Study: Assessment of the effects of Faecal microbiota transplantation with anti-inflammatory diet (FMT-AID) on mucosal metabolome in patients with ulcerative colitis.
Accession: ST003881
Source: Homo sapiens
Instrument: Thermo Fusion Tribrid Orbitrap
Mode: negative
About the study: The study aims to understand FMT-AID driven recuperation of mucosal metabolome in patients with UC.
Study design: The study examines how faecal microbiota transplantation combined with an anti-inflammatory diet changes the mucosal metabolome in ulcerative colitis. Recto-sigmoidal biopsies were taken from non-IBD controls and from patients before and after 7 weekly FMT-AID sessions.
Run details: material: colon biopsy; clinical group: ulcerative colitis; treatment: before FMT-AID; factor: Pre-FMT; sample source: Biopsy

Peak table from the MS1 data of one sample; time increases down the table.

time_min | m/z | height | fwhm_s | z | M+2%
1.50 | 233.008 | 8.3e4 | 9 | - | -
1.50 | 247.024 | 7.5e4 | 9 | - | -
1.50 | 161.842 | 6.5e4 | 25 | - | -
1.50 | 358.009 | 4.6e4 | 11 | - | -
1.50 | 210.911 | 4.3e4 | 21 | - | -
1.50 | 140.930 | 4.1e4 | 12 | - | -
1.50 | 230.944 | 2.9e4 | 21 | - | -
1.50 | 197.738 | 2.8e4 | 21 | - | -
1.50 | 347.054 | 2.0e4 | 18 | - | -
1.50 | 261.073 | 1.9e4 | 14 | - | -
1.50 | 195.839 | 1.7e4 | 11 | - | -
1.53 | 197.023 | 2.7e5 | 34 | - | -
1.53 | 234.957 | 2.0e5 | 11 | - | -
1.53 | 92.025 | 1.6e5 | 11 | - | -
1.53 | 168.944 | 1.2e5 | 12 | - | -
1.53 | 295.874 | 8.6e4 | 11 | - | -
1.53 | 297.871 | 7.6e4 | 11 | - | -
1.53 | 181.037 | 5.8e4 | 12 | - | -
1.53 | 254.117 | 5.3e4 | 12 | - | -
1.53 | 203.104 | 4.5e4 | 16 | - | -
1.53 | 539.285 | 4.5e4 | 35 | - | -
1.53 | 195.824 | 4.0e4 | 28 | - | -
1.53 | 298.964 | 3.6e4 | 32 | - | -
1.53 | 185.057 | 2.8e4 | 16 | - | -
1.53 | 299.868 | 2.6e4 | 7 | - | -
1.53 | 307.900 | 2.5e4 | 7 | - | -
1.53 | 309.103 | 2.4e4 | 21 | - | -
1.53 | 256.095 | 2.3e4 | 19 | - | -
1.53 | 347.158 | 2.2e4 | 19 | - | -
1.53 | 172.871 | 1.9e4 | 9 | - | -
1.56 | 199.809 | 2.2e5 | 18 | - | -
1.56 | 294.030 | 2.1e5 | 46 | - | -
1.56 | 135.034 | 1.8e5 | 11 | - | -
1.56 | 286.926 | 1.7e5 | 14 | - | -
1.56 | 288.923 | 1.7e5 | 14 | - | -
1.56 | 166.835 | 1.7e5 | 16 | - | -
1.56 | 404.016 | 9.9e4 | 23 | - | -
1.56 | 250.949 | 8.9e4 | 11 | - | -
1.56 | 127.870 | 7.1e4 | 28 | - | -
1.56 | 311.039 | 6.6e4 | 23 | - | -
1.56 | 151.026 | 6.4e4 | 11 | - | -
1.56 | 290.920 | 6.1e4 | 12 | - | -
1.56 | 135.036 | 6.0e4 | 9 | - | -
1.56 | 108.902 | 5.4e4 | 14 | - | -
1.56 | 181.839 | 4.9e4 | 14 | - | -
1.56 | 252.946 | 4.8e4 | 12 | - | -
1.56 | 192.990 | 4.6e4 | 11 | - | -
1.56 | 217.083 | 4.2e4 | 19 | - | -
1.56 | 235.850 | 3.5e4 | 12 | - | -
1.56 | 305.902 | 3.4e4 | 7 | - | -
1.56 | 110.899 | 3.3e4 | 21 | - | -
1.56 | 360.889 | 3.2e4 | 19 | - | -
1.56 | 312.950 | 2.4e4 | 12 | - | -
1.56 | 156.030 | 2.4e4 | 18 | - | -
1.56 | 130.889 | 2.4e4 | 7 | - | -
1.56 | 148.864 | 2.3e4 | 9 | - | -
1.56 | 344.076 | 2.3e4 | 16 | - | -
1.56 | 128.892 | 2.1e4 | 11 | - | -
1.56 | 138.020 | 1.7e4 | 21 | - | -
1.59 | 185.022 | 1.1e5 | 30 | - | -
1.59 | 195.820 | 8.8e4 | 25 | - | -
1.59 | 152.996 | 8.4e4 | 44 | - | -
1.59 | 144.870 | 8.1e4 | 16 | - | -
1.59 | 96.922 | 7.9e4 | 19 | - | -
1.59 | 146.867 | 7.6e4 | 16 | - | -
1.59 | 613.142 | 7.0e4 | 33 | - | -
1.59 | 159.845 | 5.1e4 | 21 | - | -
1.59 | 211.874 | 4.6e4 | 26 | - | -
1.59 | 215.104 | 4.5e4 | 35 | - | -
1.59 | 152.884 | 4.0e4 | 19 | - | -
1.59 | 180.860 | 3.4e4 | 25 | - | -
1.59 | 258.994 | 2.5e4 | 16 | - | -
1.59 | 293.983 | 2.2e4 | 16 | - | -
1.59 | 217.030 | 2.1e4 | 23 | - | -
1.59 | 304.897 | 2.0e4 | 7 | - | -
1.59 | 201.042 | 1.8e4 | 11 | - | -
1.62 | 288.121 | 2.4e5 | 12 | - | -
1.62 | 199.800 | 1.5e5 | 21 | - | -
1.62 | 154.899 | 1.4e5 | 23 | - | -
1.62 | 154.919 | 9.6e4 | 26 | - | -
1.62 | 174.888 | 8.3e4 | 25 | - | -
1.62 | 168.832 | 7.6e4 | 19 | - | -
1.62 | 187.874 | 6.1e4 | 25 | - | -
1.62 | 337.130 | 3.8e4 | 14 | - | -
1.62 | 199.792 | 2.8e4 | 18 | - | -
1.62 | 193.822 | 2.0e4 | 19 | - | -
1.62 | 463.855 | 2.0e4 | 16 | - | -
1.62 | 166.999 | 1.7e4 | 11 | - | -
1.65 | 256.997 | 9.1e4 | 23 | - | -
1.65 | 156.896 | 8.2e4 | 25 | - | -
1.65 | 133.051 | 5.3e4 | 14 | - | -
1.65 | 243.099 | 3.8e4 | 42 | - | -
1.65 | 406.013 | 3.2e4 | 21 | - | -
1.65 | 156.916 | 3.2e4 | 25 | - | -
1.65 | 201.797 | 3.1e4 | 12 | - | -
1.65 | 310.103 | 2.3e4 | 7 | - | -
1.65 | 254.982 | 2.2e4 | 11 | - | -
1.65 | 233.997 | 2.1e4 | 11 | - | -
1.65 | 213.874 | 2.1e4 | 16 | - | -
1.65 | 178.859 | 2.0e4 | 18 | - | -
1.65 | 427.879 | 1.7e4 | 16 | - | -
1.68 | 166.836 | 1.4e5 | 23 | - | -
1.68 | 241.759 | 1.2e5 | 25 | - | -
1.68 | 316.708 | 1.0e5 | 14 | - | -
1.68 | 239.761 | 7.5e4 | 21 | - | -
1.68 | 187.109 | 7.1e4 | 14 | - | -
1.68 | 232.000 | 6.3e4 | 19 | - | -
1.68 | 196.985 | 4.2e4 | 12 | - | -
1.68 | 417.646 | 4.0e4 | 9 | - | -
1.68 | 445.983 | 3.6e4 | 26 | - | -
1.68 | 196.628 | 3.5e4 | 11 | - | -
1.68 | 197.822 | 3.5e4 | 30 | - | -
1.68 | 114.020 | 3.4e4 | 151 | - | -
1.68 | 223.822 | 3.4e4 | 14 | - | -
1.68 | 188.857 | 3.3e4 | 23 | - | -
1.68 | 195.826 | 3.0e4 | 23 | - | -
1.68 | 245.753 | 3.0e4 | 18 | - | -
1.68 | 195.001 | 2.7e4 | 9 | - | -
1.68 | 214.884 | 2.5e4 | 21 | - | -
1.68 | 607.080 | 2.4e4 | 28 | - | -
1.68 | 320.702 | 2.3e4 | 7 | - | -
1.68 | 195.831 | 2.0e4 | 14 | - | -
1.68 | 171.832 | 1.9e4 | 26 | - | -
1.68 | 508.896 | 1.9e4 | 9 | - | -
1.68 | 478.246 | 1.9e4 | 9 | - | -
1.68 | 208.825 | 1.6e4 | 9 | - | -
1.71 | 297.734 | 1.2e5 | 12 | 1 | 56
1.71 | 243.756 | 7.7e4 | 33 | - | -
1.71 | 314.711 | 5.7e4 | 12 | - | -
1.71 | 216.854 | 4.5e4 | 30 | - | -
1.71 | 221.826 | 4.4e4 | 23 | - | -
1.71 | 273.967 | 3.8e4 | 25 | - | -
1.71 | 250.976 | 3.4e4 | 18 | - | -
1.71 | 210.018 | 3.3e4 | 16 | - | -
1.71 | 176.885 | 3.2e4 | 23 | - | -
1.71 | 380.989 | 2.6e4 | 25 | - | -
1.71 | 153.871 | 2.4e4 | 18 | - | -
1.71 | 204.005 | 1.8e4 | 12 | - | -
1.71 | 506.899 | 1.8e4 | 11 | - | -
1.74 | 197.815 | 1.5e5 | 41 | - | -
1.74 | 195.819 | 1.3e5 | 30 | - | -
1.74 | 413.651 | 1.3e5 | 14 | - | -
1.74 | 411.654 | 1.3e5 | 14 | - | -
1.74 | 415.648 | 9.1e4 | 14 | - | -
1.74 | 439.686 | 8.4e4 | 11 | - | -
1.74 | 199.812 | 7.1e4 | 32 | - | -
1.74 | 409.657 | 5.4e4 | 11 | - | -
1.74 | 443.680 | 5.2e4 | 12 | - | -
1.74 | 437.689 | 3.4e4 | 9 | - | -
1.74 | 78.919 | 3.1e4 | 28 | - | -
1.74 | 212.887 | 3.1e4 | 28 | - | -
1.74 | 260.768 | 3.0e4 | 12 | - | -
1.74 | 445.677 | 2.8e4 | 11 | - | -
1.74 | 89.026 | 2.8e4 | 12 | - | -
1.74 | 197.831 | 2.4e4 | 11 | - | -
1.74 | 126.020 | 2.1e4 | 12 | - | -
1.74 | 410.049 | 2.0e4 | 12 | - | -
1.77 | 317.883 | 1.1e5 | 18 | - | -
1.77 | 441.683 | 9.8e4 | 11 | - | -
1.77 | 295.737 | 9.2e4 | 14 | - | -
1.77 | 200.040 | 5.5e4 | 46 | - | -
1.77 | 475.100 | 4.4e4 | 14 | - | -
1.77 | 216.920 | 4.4e4 | 66 | - | -
1.77 | 116.931 | 3.9e4 | 14 | - | -
1.77 | 444.025 | 3.3e4 | 16 | - | -
1.77 | 262.765 | 3.2e4 | 28 | - | -
1.77 | 245.951 | 3.2e4 | 9 | - | -
1.77 | 538.085 | 2.3e4 | 14 | - | -
1.77 | 237.936 | 2.3e4 | 12 | - | -
1.77 | 201.871 | 2.1e4 | 12 | - | -
1.77 | 221.959 | 2.0e4 | 9 | - | -
1.77 | 186.857 | 1.8e4 | 9 | - | -
1.80 | 87.009 | 2.7e5 | 168 | - | -
1.80 | 315.886 | 1.8e5 | 18 | - | -
1.80 | 248.979 | 1.1e5 | 19 | - | -
1.80 | 173.093 | 5.6e4 | 20 | - | -
1.80 | 247.965 | 5.4e4 | 18 | - | -
1.80 | 243.953 | 5.1e4 | 12 | - | -
1.80 | 351.863 | 5.0e4 | 18 | - | -
1.80 | 353.860 | 4.6e4 | 16 | - | -
1.80 | 235.919 | 3.8e4 | 19 | - | -
1.80 | 255.909 | 3.6e4 | 11 | - | -
1.80 | 201.968 | 3.4e4 | 12 | - | -
1.80 | 218.021 | 3.0e4 | 14 | - | -
1.80 | 240.029 | 2.7e4 | 11 | - | -
1.80 | 269.055 | 2.5e4 | 18 | - | -
1.80 | 350.064 | 2.4e4 | 9 | - | -
1.80 | 257.906 | 2.3e4 | 9 | - | -
1.80 | 249.963 | 1.9e4 | 9 | - | -
1.83 | 128.033 | 2.1e5 | 11 | - | -
1.83 | 247.995 | 1.6e5 | 19 | - | -
1.83 | 125.873 | 1.5e5 | 30 | - | -
1.83 | 163.847 | 1.4e5 | 28 | - | -
1.83 | 161.850 | 1.4e5 | 30 | - | -
1.83 | 122.894 | 1.3e5 | 19 | - | -
1.83 | 247.985 | 1.3e5 | 19 | - | -
1.83 | 179.842 | 1.3e5 | 32 | - | -
1.83 | 177.845 | 1.3e5 | 32 | - | -
1.83 | 203.845 | 1.2e5 | 9 | - | -
1.83 | 267.954 | 1.0e5 | 19 | - | -
1.83 | 216.986 | 8.4e4 | 11 | - | -
1.83 | 159.860 | 6.4e4 | 30 | - | -
1.83 | 211.831 | 6.0e4 | 26 | - | -
1.83 | 243.791 | 5.0e4 | 18 | - | -
1.83 | 206.840 | 4.6e4 | 30 | - | -
1.83 | 165.844 | 4.2e4 | 30 | - | -
1.83 | 337.020 | 3.8e4 | 14 | - | -
1.83 | 124.891 | 3.8e4 | 14 | - | -
1.83 | 124.895 | 2.8e4 | 9 | - | -
1.83 | 121.944 | 2.5e4 | 21 | - | -
1.83 | 282.917 | 2.4e4 | 12 | - | -
1.83 | 281.765 | 2.4e4 | 12 | - | -
1.83 | 199.873 | 2.2e4 | 21 | - | -
1.83 | 172.868 | 2.1e4 | 9 | - | -
1.83 | 194.929 | 1.9e4 | 11 | - | -
1.86 | 295.095 | 2.8e5 | 14 | 1 | -
1.86 | 217.866 | 2.3e5 | 30 | - | -
1.86 | 225.018 | 2.1e5 | 11 | - | -
1.86 | 225.846 | 2.0e5 | 7 | - | -
1.86 | 257.079 | 1.9e5 | 16 | - | -
1.86 | 225.898 | 1.8e5 | 16 | - | -
1.86 | 220.856 | 1.5e5 | 7 | - | -
1.86 | 185.876 | 1.4e5 | 7 | - | -
1.86 | 116.035 | 1.0e5 | 200 | - | -
1.86 | 222.812 | 8.8e4 | 7 | - | -
1.86 | 213.890 | 8.2e4 | 7 | - | -
1.86 | 277.771 | 7.4e4 | 16 | - | -
1.86 | 279.768 | 6.9e4 | 16 | - | -
1.86 | 241.794 | 6.8e4 | 19 | - | -
1.86 | 341.851 | 6.2e4 | 9 | - | -
1.86 | 339.854 | 6.0e4 | 7 | - | -
1.86 | 227.895 | 5.6e4 | 18 | - | -
1.86 | 219.932 | 5.0e4 | 11 | - | -
1.86 | 253.909 | 4.6e4 | 12 | - | -
1.86 | 310.970 | 4.3e4 | 18 | - | -
1.86 | 189.871 | 4.2e4 | 26 | - | -
1.86 | 288.988 | 4.0e4 | 39 | - | -
1.86 | 270.961 | 3.2e4 | 14 | - | -
1.86 | 312.928 | 3.2e4 | 29 | - | -
1.86 | 219.863 | 3.2e4 | 26 | - | -
1.86 | 308.055 | 3.1e4 | 11 | - | -
1.86 | 170.871 | 2.7e4 | 16 | - | -
1.86 | 421.007 | 2.7e4 | 50 | - | -
1.86 | 277.914 | 2.7e4 | 16 | - | -
1.86 | 236.879 | 2.4e4 | 21 | - | -
1.86 | 159.879 | 1.8e4 | 11 | - | -
1.86 | 305.954 | 1.7e4 | 11 | - | -
1.88 | 254.898 | 2.2e5 | 9 | - | -
1.88 | 286.883 | 1.6e5 | 7 | - | -
1.88 | 262.930 | 1.3e5 | 12 | - | -
1.88 | 219.846 | 1.1e5 | 7 | - | -
1.88 | 222.830 | 9.7e4 | 11 | - | -
1.88 | 224.827 | 9.1e4 | 11 | - | -
1.88 | 119.947 | 8.2e4 | 18 | - | -
1.88 | 372.975 | 7.4e4 | 11 | - | -
1.88 | 215.887 | 7.1e4 | 7 | - | -
1.88 | 135.902 | 6.0e4 | 14 | - | -
1.88 | 221.843 | 5.8e4 | 11 | - | -
1.88 | 265.852 | 5.6e4 | 14 | - | -
1.88 | 187.862 | 5.1e4 | 9 | - | -
1.88 | 298.907 | 4.8e4 | 12 | - | -
1.88 | 184.955 | 4.8e4 | 32 | - | -
1.88 | 267.849 | 4.4e4 | 11 | - | -
1.88 | 394.957 | 4.3e4 | 11 | - | -
1.88 | 98.025 | 4.1e4 | 196 | - | -
1.88 | 310.980 | 3.9e4 | 23 | - | -
1.88 | 284.928 | 3.7e4 | 9 | - | -
1.88 | 264.927 | 3.6e4 | 11 | - | -
1.88 | 300.904 | 3.5e4 | 16 | - | -
1.88 | 217.932 | 3.4e4 | 9 | - | -
1.88 | 345.967 | 3.3e4 | 9 | - | -
1.88 | 312.912 | 2.7e4 | 7 | - | -
1.88 | 226.825 | 2.7e4 | 11 | - | -
1.88 | 199.899 | 2.5e4 | 9 | - | -
1.88 | 275.881 | 2.4e4 | 11 | - | -
1.88 | 536.071 | 2.4e4 | 95 | - | -
1.88 | 418.113 | 2.1e4 | 11 | - | -
1.91 | 272.959 | 1.3e5 | 12 | - | -
1.91 | 128.038 | 1.2e5 | 11 | - | -
1.91 | 348.889 | 1.2e5 | 7 | - | -
1.91 | 248.932 | 1.0e5 | 7 | - | -
1.91 | 210.982 | 9.9e4 | 9 | - | -
1.91 | 163.898 | 7.6e4 | 11 | - | -
1.91 | 396.131 | 7.4e4 | 14 | - | -
1.91 | 119.908 | 6.9e4 | 7 | - | -
1.91 | 197.903 | 6.5e4 | 11 | - | -
1.91 | 350.886 | 6.4e4 | 7 | - | -
1.91 | 189.000 | 5.6e4 | 9 | - | -
1.91 | 181.948 | 4.6e4 | 43 | - | -
1.91 | 242.008 | 4.5e4 | 7 | - | -
1.91 | 381.944 | 4.4e4 | 7 | - | -
1.91 | 275.998 | 4.2e4 | 36 | - | -
1.91 | 341.909 | 3.7e4 | 12 | - | -
1.91 | 229.875 | 3.4e4 | 11 | - | -
1.91 | 241.893 | 3.1e4 | 14 | - | -
1.91 | 398.128 | 3.1e4 | 14 | - | -
1.91 | 217.120 | 2.7e4 | 32 | - | -
1.91 | 341.900 | 2.6e4 | 41 | - | -
1.91 | 426.024 | 2.1e4 | 12 | - | -
1.94 | 114.934 | 2.1e5 | 145 | - | -
1.94 | 213.013 | 2.0e5 | 14 | - | -
1.94 | 187.003 | 1.8e5 | 11 | - | -
1.94 | 325.044 | 1.8e5 | 14 | - | -
1.94 | 270.976 | 1.2e5 | 11 | - | -
1.94 | 128.038 | 1.1e5 | 11 | - | -
1.94 | 270.986 | 1.0e5 | 11 | - | -
1.94 | 210.958 | 1.0e5 | 7 | - | -
1.94 | 116.921 | 9.2e4 | 21 | - | -
1.94 | 290.945 | 8.8e4 | 16 | - | -
1.94 | 248.994 | 7.6e4 | 11 | - | -
1.94 | 351.072 | 6.3e4 | 9 | - | -
1.94 | 256.964 | 5.8e4 | 7 | - | -
1.94 | 128.040 | 4.2e4 | 18 | - | -
1.94 | 257.994 | 4.1e4 | 14 | - | -
1.94 | 245.947 | 3.6e4 | 46 | - | -
1.94 | 268.964 | 3.6e4 | 12 | - | -
1.94 | 423.150 | 3.4e4 | 13 | - | -
1.94 | 286.929 | 3.3e4 | 7 | - | -
1.94 | 298.958 | 3.1e4 | 7 | - | -
1.94 | 153.033 | 3.0e4 | 9 | - | -
1.94 | 411.058 | 2.9e4 | 9 | - | -
1.94 | 261.943 | 2.8e4 | 25 | - | -
1.94 | 303.132 | 2.6e4 | 12 | - | -
1.94 | 244.940 | 2.4e4 | 27 | - | -
1.94 | 435.960 | 2.3e4 | 21 | - | -
1.94 | 306.928 | 2.2e4 | 32 | - | -
1.94 | 340.994 | 2.0e4 | 124 | - | -
1.97 | 303.061 | 1.9e5 | 9 | - | -
1.97 | 108.020 | 1.9e5 | 11 | - | -
1.97 | 217.017 | 1.7e5 | 13 | - | -
1.97 | 118.927 | 1.3e5 | 145 | - | -
1.97 | 236.004 | 1.3e5 | 11 | - | -
1.97 | 153.030 | 1.2e5 | 11 | - | -
1.97 | 238.026 | 1.1e5 | 14 | - | -
1.97 | 300.041 | 1.0e5 | 71 | - | -
1.97 | 247.094 | 8.4e4 | 14 | - | -
1.97 | 151.031 | 8.4e4 | 13 | - | -
1.97 | 173.009 | 8.2e4 | 34 | - | -
1.97 | 370.996 | 8.1e4 | 14 | - | -
1.97 | 324.989 | 7.8e4 | 9 | - | -
1.97 | 151.021 | 7.3e4 | 7 | - | -
1.97 | 151.033 | 7.3e4 | 7 | - | -
1.97 | 105.019 | 7.1e4 | 41 | - | -
1.97 | 506.065 | 7.0e4 | 11 | - | -
1.97 | 408.028 | 6.8e4 | 7 | - | -
1.97 | 356.068 | 6.4e4 | 9 | - | -
1.97 | 251.952 | 5.3e4 | 7 | - | -
1.97 | 151.020 | 5.2e4 | 7 | - | -
1.97 | 365.037 | 4.4e4 | 11 | - | -
1.97 | 327.998 | 4.2e4 | 13 | - | -
1.97 | 126.031 | 4.2e4 | 193 | - | -
1.97 | 287.053 | 4.1e4 | 23 | - | -
1.97 | 296.957 | 4.0e4 | 11 | - | -
1.97 | 167.021 | 3.7e4 | 11 | - | -
1.97 | 226.016 | 3.6e4 | 14 | - | -
1.97 | 432.026 | 3.5e4 | 7 | - | -
1.97 | 280.985 | 3.5e4 | 7 | - | -
1.97 | 393.063 | 3.4e4 | 11 | - | -
1.97 | 287.942 | 3.3e4 | 34 | - | -
1.97 | 150.023 | 2.9e4 | 62 | - | -
1.97 | 228.961 | 2.5e4 | 11 | - | -
1.97 | 275.089 | 2.1e4 | 30 | - | -
1.97 | 481.280 | 1.7e4 | 16 | - | -
1.97 | 162.934 | 1.7e4 | 73 | - | -
2.00 | 219.014 | 2.7e5 | 13 | - | -
2.00 | 151.030 | 1.7e5 | 13 | - | -
2.00 | 196.062 | 9.7e4 | 13 | - | -
2.00 | 331.092 | 8.3e4 | 9 | - | -
2.00 | 325.998 | 5.5e4 | 14 | - | -
2.00 | 512.021 | 4.6e4 | 7 | - | -
2.00 | 126.056 | 4.3e4 | 11 | - | -
2.00 | 216.020 | 4.0e4 | 11 | - | -
2.00 | 240.023 | 3.7e4 | 13 | - | -
2.00 | 279.993 | 3.7e4 | 11 | - | -
2.00 | 212.057 | 3.7e4 | 11 | - | -
2.00 | 569.096 | 3.6e4 | 7 | - | -
2.00 | 423.011 | 3.0e4 | 11 | - | -
2.00 | 150.057 | 2.8e4 | 9 | - | -
2.00 | 217.992 | 2.7e4 | 7 | - | -
2.00 | 163.040 | 2.6e4 | 11 | - | -
2.00 | 367.001 | 2.4e4 | 9 | - | -
2.00 | 199.942 | 2.4e4 | 32 | - | -
2.00 | 177.041 | 1.8e4 | 34 | - | -
2.03 | 443.109 | 1.3e5 | 13 | - | -
2.03 | 448.105 | 1.1e5 | 11 | - | -
2.03 | 300.027 | 1.0e5 | 16 | - | -
2.03 | 322.990 | 7.9e4 | 11 | - | -
2.03 | 243.054 | 7.9e4 | 14 | - | -
2.03 | 191.015 | 6.1e4 | 27 | - | -
2.03 | 404.133 | 6.0e4 | 11 | - | -
2.03 | 279.049 | 5.6e4 | 14 | - | -
2.03 | 306.047 | 5.6e4 | 14 | - | -
2.03 | 399.081 | 5.3e4 | 14 | - | -
2.03 | 279.030 | 5.1e4 | 7 | - | -
2.03 | 191.024 | 4.1e4 | 44 | - | -
2.03 | 399.098 | 3.9e4 | 9 | - | -
2.03 | 451.112 | 3.5e4 | 9 | - | -
2.03 | 417.062 | 3.4e4 | 9 | - | -
2.03 | 513.026 | 3.0e4 | 9 | - | -
2.03 | 658.124 | 2.7e4 | 7 | - | -
